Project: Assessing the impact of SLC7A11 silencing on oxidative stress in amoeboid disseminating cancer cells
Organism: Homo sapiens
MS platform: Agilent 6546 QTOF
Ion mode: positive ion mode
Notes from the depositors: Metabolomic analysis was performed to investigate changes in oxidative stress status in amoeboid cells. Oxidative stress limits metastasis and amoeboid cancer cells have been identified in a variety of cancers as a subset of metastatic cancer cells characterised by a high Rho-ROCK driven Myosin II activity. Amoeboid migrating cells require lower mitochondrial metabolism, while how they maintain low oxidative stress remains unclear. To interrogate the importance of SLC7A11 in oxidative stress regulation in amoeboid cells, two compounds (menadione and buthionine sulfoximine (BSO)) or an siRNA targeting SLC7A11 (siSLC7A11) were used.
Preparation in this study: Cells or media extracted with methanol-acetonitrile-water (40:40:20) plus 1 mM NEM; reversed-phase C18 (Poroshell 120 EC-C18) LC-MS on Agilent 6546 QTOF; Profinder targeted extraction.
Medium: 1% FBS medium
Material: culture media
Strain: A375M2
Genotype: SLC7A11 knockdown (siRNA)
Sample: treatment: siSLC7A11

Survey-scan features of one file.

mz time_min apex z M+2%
677.146 10.72 7.6e3 - -
765.142 10.72 6.6e3 - -
933.279 10.72 6.1e3 1 -
649.147 10.74 3.7e4 1 13
655.163 10.74 3.0e4 1 11
825.109 10.74 2.7e4 1 19
535.258 10.74 2.7e4 1 24
905.287 10.74 2.7e4 1 18
158.116 10.74 2.7e4 - -
807.373 10.74 2.7e4 1 -
633.178 10.74 2.6e4 1 21
325.077 10.74 2.5e4 2 -
727.196 10.74 2.3e4 1 -
141.066 10.74 1.8e4 - -
114.054 10.74 1.7e4 - -
296.158 10.74 1.6e4 1 -
509.003 10.74 1.3e4 - -
647.017 10.74 1.3e4 - -
211.386 10.74 1.3e4 - -
197.058 10.74 1.2e4 - -
502.103 10.74 1.1e4 2 -
138.090 10.74 1.1e4 - -
211.403 10.74 1.0e4 - -
1051.557 10.74 9.7e3 2 -
181.063 10.74 9.6e3 - -
671.129 10.74 8.7e3 - -
215.083 10.74 8.2e3 - -
115.053 10.74 8.2e3 - -
100.038 10.74 8.1e3 - -
927.266 10.74 7.9e3 - -
611.201 10.74 7.4e3 - -
165.062 10.74 7.4e3 - -
1003.200 10.74 7.3e3 1 -
833.464 10.74 7.3e3 - -
889.309 10.74 7.0e3 - -
929.038 10.74 7.0e3 - -
847.088 10.74 6.9e3 - -
271.073 10.74 6.8e3 - -
923.021 10.74 6.4e3 - -
731.091 10.74 6.4e3 - -
574.985 10.74 6.2e3 - -
457.069 10.74 6.2e3 - -
227.083 10.74 5.8e3 - -
274.095 10.76 3.1e4 1 -
1052.791 10.76 1.5e4 - -
753.077 10.76 1.2e4 1 -
374.167 10.76 1.0e4 - -
775.059 10.76 7.4e3 1 -
334.136 10.76 7.3e3 - -
1053.291 10.76 6.8e3 - -
226.075 10.76 6.7e3 - -
136.074 10.76 6.6e3 - -
1058.540 10.76 6.5e3 - -
1058.280 10.76 5.8e3 - -
100.075 10.76 5.6e3 - -
842.834 10.76 5.6e3 - -
383.167 10.77 9.9e3 - -
255.078 10.77 7.8e3 - -
842.634 10.77 7.4e3 - -
842.639 10.77 6.9e3 - -
268.044 10.77 6.7e3 - -
202.075 10.77 6.2e3 - -
393.007 10.79 3.4e4 1 -
348.235 10.79 2.1e4 1 -
396.149 10.79 1.9e4 1 -
374.034 10.79 1.5e4 2 -
531.215 10.79 1.2e4 - -
417.034 10.79 9.4e3 - -
747.059 10.79 6.9e3 1 -
119.918 10.79 6.6e3 - -
152.060 10.79 5.9e3 - -
366.045 10.79 5.6e3 - -
399.024 10.81 2.6e4 1 -
1084.054 10.81 2.2e4 1 -
867.445 10.81 2.1e4 - -
1083.807 10.81 1.7e4 2 -
568.969 10.81 1.7e4 1 -
867.244 10.81 1.6e4 - -
1084.556 10.81 1.4e4 - -
434.033 10.81 1.0e4 - -
868.047 10.81 9.9e3 - -
265.102 10.81 9.5e3 - -
209.531 10.81 8.1e3 - -
590.949 10.81 8.0e3 - -
1083.553 10.81 6.6e3 - -
189.018 10.81 6.5e3 - -
423.034 10.81 6.5e3 - -
410.067 10.81 6.2e3 - -
1090.048 10.81 6.2e3 - -
307.112 10.81 5.6e3 - -
260.183 10.82 3.8e4 - -
867.644 10.82 1.8e4 - -
867.849 10.82 1.3e4 - -
842.439 10.82 8.7e3 - -
1089.299 10.82 8.0e3 2 -
323.144 10.82 7.8e3 - -
149.987 10.82 7.1e3 - -
283.149 10.82 6.4e3 - -
298.868 10.82 6.0e3 - -
537.147 10.84 3.5e4 1 -
497.155 10.84 1.4e4 - -
456.175 10.89 1.6e4 - -
803.456 10.89 8.7e3 1 -
478.158 10.89 7.7e3 - -
1690.240 10.91 5.6e3 - -
113.069 10.92 2.4e4 - -
551.233 10.92 2.1e4 - -
112.111 10.92 2.0e4 - -
169.132 10.92 1.8e4 - -
835.367 10.92 1.5e4 - -
229.152 10.92 1.4e4 - -
701.486 10.92 1.1e4 - -
183.111 10.92 1.0e4 - -
259.152 10.92 5.7e3 - -
183.147 10.94 2.1e4 - -
125.069 10.94 1.8e4 - -
127.057 10.94 1.5e4 - -
155.088 10.94 1.4e4 - -
138.090 10.94 8.4e3 - -
141.064 10.94 8.0e3 - -
372.118 10.97 3.8e4 1 -
394.100 10.97 3.1e4 - -
326.113 10.97 2.0e4 - -
1695.913 10.97 6.7e3 - -
1658.463 10.99 5.6e3 - -
230.045 10.99 5.6e3 - -
537.145 11.01 1.6e4 1 -
348.113 11.01 1.3e4 - -
304.208 11.04 1.1e4 - -
374.033 11.04 5.9e3 - -
1674.727 11.06 6.1e3 - -
1687.738 11.06 5.6e3 - -
158.959 11.07 1.6e4 - -
377.040 11.07 1.4e4 1 -
568.967 11.07 8.8e3 - -
273.088 11.09 2.5e4 - -
456.174 11.09 1.3e4 - -
261.019 11.09 1.1e4 - -
116.940 11.09 7.8e3 - -
390.878 11.09 7.0e3 - -
196.905 11.11 3.2e4 - -
118.919 11.11 2.2e4 - -
197.007 11.11 2.1e4 2 -
274.094 11.11 1.1e4 - -
176.969 11.11 1.1e4 - -
478.156 11.11 9.1e3 - -
257.093 11.11 8.0e3 - -
236.897 11.11 7.8e3 - -
119.917 11.11 7.1e3 - -
440.144 11.12 1.8e4 1 -
393.006 11.12 1.6e4 1 -
1051.293 11.12 1.6e4 - -
841.235 11.12 1.2e4 - -
399.022 11.12 1.0e4 - -
841.642 11.12 8.6e3 - -
841.035 11.12 8.4e3 - -
337.079 11.12 8.3e3 - -
102.924 11.12 7.8e3 - -
841.434 11.12 7.6e3 - -
841.630 11.12 7.4e3 - -
273.164 11.14 1.9e4 - -
1051.043 11.14 1.3e4 2 -
375.025 11.14 8.2e3 - -
1051.791 11.14 7.6e3 - -
285.128 11.14 5.9e3 - -
549.108 11.16 2.0e4 1 -
214.915 11.17 4.0e4 - -
311.142 11.17 2.0e4 - -
353.043 11.17 9.3e3 - -
879.231 11.17 7.8e3 - -
866.250 11.17 6.3e3 - -
527.126 11.17 6.2e3 - -
1082.563 11.17 5.6e3 2 -
217.072 11.19 1.1e4 - -
1082.550 11.19 8.2e3 2 -
1082.305 11.19 8.1e3 2 -
318.138 11.21 2.4e4 - -
145.076 11.21 1.2e4 - -
866.445 11.21 6.2e3 - -
628.233 11.22 1.4e4 - -
304.208 11.22 1.1e4 - -
115.039 11.22 9.6e3 - -
160.049 11.24 3.2e4 - -
374.110 11.24 2.7e4 - -
353.086 11.24 2.3e4 1 -
292.096 11.24 2.2e4 - -
194.061 11.24 1.7e4 - -
606.252 11.24 1.6e4 1 -
176.068 11.24 1.4e4 - -
120.079 11.24 9.0e3 - -
523.031 11.24 8.7e3 - -
158.055 11.24 7.7e3 - -
157.095 11.24 7.7e3 - -
257.125 11.24 6.8e3 - -
966.063 11.24 6.7e3 - -
742.982 11.24 5.8e3 - -
235.105 11.26 2.4e4 - -
104.051 11.26 1.9e4 - -
291.113 11.26 1.6e4 - -
162.089 11.26 1.3e4 - -
178.084 11.26 1.3e4 - -
142.030 11.26 1.3e4 - -
352.127 11.26 1.2e4 - -
977.848 11.26 1.2e4 - -
977.916 11.26 1.2e4 - -
229.130 11.26 1.1e4 - -
699.175 11.26 1.1e4 - -
176.092 11.26 1.1e4 - -
137.040 11.26 9.7e3 - -
1053.296 11.26 8.7e3 - -
234.109 11.26 8.2e3 - -
682.225 11.26 8.0e3 - -
311.157 11.26 7.9e3 - -
117.064 11.26 7.3e3 - -
912.796 11.26 6.6e3 - -
115.020 11.26 6.5e3 - -
269.093 11.26 6.4e3 - -
1054.677 11.26 6.2e3 - -
156.045 11.26 5.7e3 - -
116.069 11.27 3.7e4 - -
705.216 11.27 3.6e4 1 -
231.146 11.27 3.2e4 1 -
257.087 11.27 2.7e4 - -
220.040 11.27 2.5e4 - -
661.227 11.27 2.3e4 1 -
203.079 11.27 2.2e4 - -
112.020 11.27 2.2e4 - -
567.020 11.27 2.1e4 - -
391.066 11.27 1.8e4 1 -
199.082 11.27 1.7e4 - -
111.090 11.27 1.7e4 - -
743.164 11.27 1.6e4 1 -
202.029 11.27 1.5e4 - -
230.138 11.27 1.4e4 - -
397.075 11.27 1.3e4 - -
919.125 11.27 1.2e4 1 -
239.076 11.27 1.2e4 - -
192.045 11.27 1.2e4 - -
139.085 11.27 1.1e4 - -
1052.836 11.27 1.1e4 - -
213.097 11.27 1.0e4 - -
912.856 11.27 1.0e4 - -
912.727 11.27 9.9e3 - -
1053.225 11.27 9.9e3 - -
273.051 11.27 9.8e3 - -
977.701 11.27 9.5e3 - -
289.097 11.27 9.4e3 - -
329.058 11.27 9.3e3 - -
1052.982 11.27 9.0e3 - -
147.024 11.27 8.8e3 - -
172.040 11.27 8.8e3 - -
1053.143 11.27 8.8e3 - -
1095.267 11.27 8.6e3 1 -
1140.905 11.27 8.6e3 - -
855.617 11.27 8.4e3 - -
1052.995 11.27 8.0e3 - -
113.106 11.27 7.6e3 - -
1053.066 11.27 7.4e3 - -
855.864 11.27 6.6e3 - -
1051.280 11.27 6.5e3 - -
301.115 11.27 6.2e3 - -
1055.069 11.27 6.1e3 - -
287.115 11.27 6.1e3 - -
163.004 11.27 5.8e3 - -
965.993 11.27 5.7e3 - -
159.089 11.29 2.0e4 - -
235.071 11.29 1.7e4 - -
174.020 11.29 1.3e4 - -
912.925 11.29 1.1e4 - -
978.136 11.29 1.0e4 - -
216.060 11.29 9.5e3 - -
977.990 11.29 9.2e3 - -
749.179 11.29 8.8e3 - -
974.995 11.29 8.1e3 - -
1053.212 11.29 7.6e3 - -
912.987 11.29 7.1e3 - -
551.046 11.29 5.7e3 - -
307.107 11.31 2.0e4 - -
160.071 11.31 1.8e4 - -
194.079 11.31 1.7e4 - -
103.053 11.31 1.3e4 - -
986.925 11.31 1.2e4 - -
218.045 11.31 1.1e4 - -
1140.989 11.31 7.8e3 - -
974.922 11.31 6.6e3 - -
925.139 11.31 6.1e3 - -
170.058 11.32 3.3e4 - -
921.128 11.32 1.3e4 - -
913.191 11.32 1.2e4 - -
920.994 11.32 1.1e4 - -
1062.758 11.32 1.1e4 - -
978.209 11.32 9.8e3 - -
1062.680 11.32 9.7e3 - -
921.062 11.32 9.6e3 - -
1053.368 11.32 9.6e3 - -
978.061 11.32 9.2e3 - -
1053.449 11.32 7.5e3 - -
863.683 11.32 6.5e3 - -
115.053 11.34 4.1e4 - -
330.141 11.54 3.9e4 1 -
352.122 11.54 3.2e4 1 -
158.082 11.54 2.6e4 - -
132.079 11.54 2.5e4 - -
144.079 11.54 2.1e4 - -
146.094 11.54 1.7e4 - -
107.048 11.54 1.1e4 - -
129.068 11.54 8.1e3 - -
131.048 11.54 7.6e3 - -
192.099 11.54 7.1e3 - -
115.053 11.54 6.1e3 - -
103.053 11.56 3.0e4 - -
130.063 11.56 2.9e4 - -
146.058 11.56 2.5e4 - -
126.053 11.56 1.8e4 - -
104.048 11.56 1.5e4 - -
117.056 11.56 1.4e4 - -
143.071 11.56 1.1e4 - -
313.112 11.56 9.6e3 - -
263.135 11.56 7.9e3 - -
172.073 11.56 7.5e3 - -
170.057 11.56 6.0e3 - -
828.603 11.74 5.7e3 - -
1441.621 11.74 5.7e3 - -
752.042 11.76 7.0e3 - -
1505.669 11.79 5.9e3 - -
158.958 11.81 6.6e3 - -
211.141 11.87 9.1e3 - -
1571.704 11.89 5.7e3 - -
1540.036 11.92 5.7e3 - -
217.130 12.02 2.1e4 - -
104.055 12.02 1.4e4 - -
102.045 12.02 1.3e4 - -
105.068 12.02 8.7e3 - -
117.055 12.04 3.7e4 - -
129.068 12.04 3.4e4 - -
172.073 12.04 3.4e4 - -
107.047 12.04 2.4e4 - -
619.197 12.04 2.1e4 - -
203.114 12.04 2.0e4 - -
263.135 12.04 2.0e4 - -
105.043 12.04 1.8e4 - -
505.037 12.04 1.7e4 - -
131.047 12.04 1.5e4 - -
144.078 12.04 1.5e4 - -
192.099 12.04 1.5e4 - -
909.319 12.04 1.5e4 - -
937.317 12.04 1.3e4 - -
128.060 12.04 1.3e4 - -
603.223 12.04 1.1e4 - -
647.195 12.04 1.1e4 - -
130.070 12.04 1.0e4 - -
329.078 12.04 8.2e3 - -
127.053 12.04 7.5e3 - -
118.918 12.14 7.6e3 - -
331.204 12.16 6.1e3 - -
196.904 12.17 8.7e3 - -
214.915 12.19 8.2e3 - -
700.166 12.26 8.7e3 - -
158.958 12.27 7.7e3 - -
399.193 12.32 9.4e3 - -
657.224 12.51 1.5e4 1 -
292.098 12.51 5.8e3 - -
274.087 12.53 9.6e3 - -
1425.875 12.89 2.3e4 - -
950.589 12.89 1.4e4 3 -
1429.364 12.89 1.2e4 2 -
1072.279 12.89 1.1e4 - -
1225.331 12.89 1.0e4 - -
1426.392 12.89 1.0e4 - -
1429.532 12.89 9.9e3 - -
1247.740 12.89 9.8e3 - -
1247.458 12.89 9.3e3 - -
1228.307 12.89 8.4e3 - -
855.827 12.89 8.3e3 - -
1247.164 12.89 8.2e3 - -
1222.389 12.89 7.0e3 2 -
1432.848 12.89 6.8e3 - -
955.137 12.89 6.4e3 - -
1228.168 12.89 6.4e3 - -
1252.735 12.89 6.4e3 - -
1432.533 12.89 6.3e3 2 -
1252.880 12.89 6.2e3 - -
1247.040 12.89 5.6e3 - -
1069.531 12.91 3.4e4 2 -
1069.406 12.91 3.3e4 2 -
1222.607 12.91 3.2e4 - -
1222.752 12.91 3.0e4 - -
1221.888 12.91 2.9e4 1 -
1069.280 12.91 2.4e4 2 -
1425.861 12.91 2.4e4 - -
1425.539 12.91 2.2e4 2 -
1070.043 12.91 2.1e4 - -
1426.205 12.91 2.1e4 - -
950.803 12.91 1.9e4 - -
1222.884 12.91 1.9e4 - -
1425.365 12.91 1.7e4 3 -
1225.597 12.91 1.7e4 - -
1225.461 12.91 1.6e4 - -
950.702 12.91 1.4e4 3 -
1227.738 12.91 1.4e4 - -
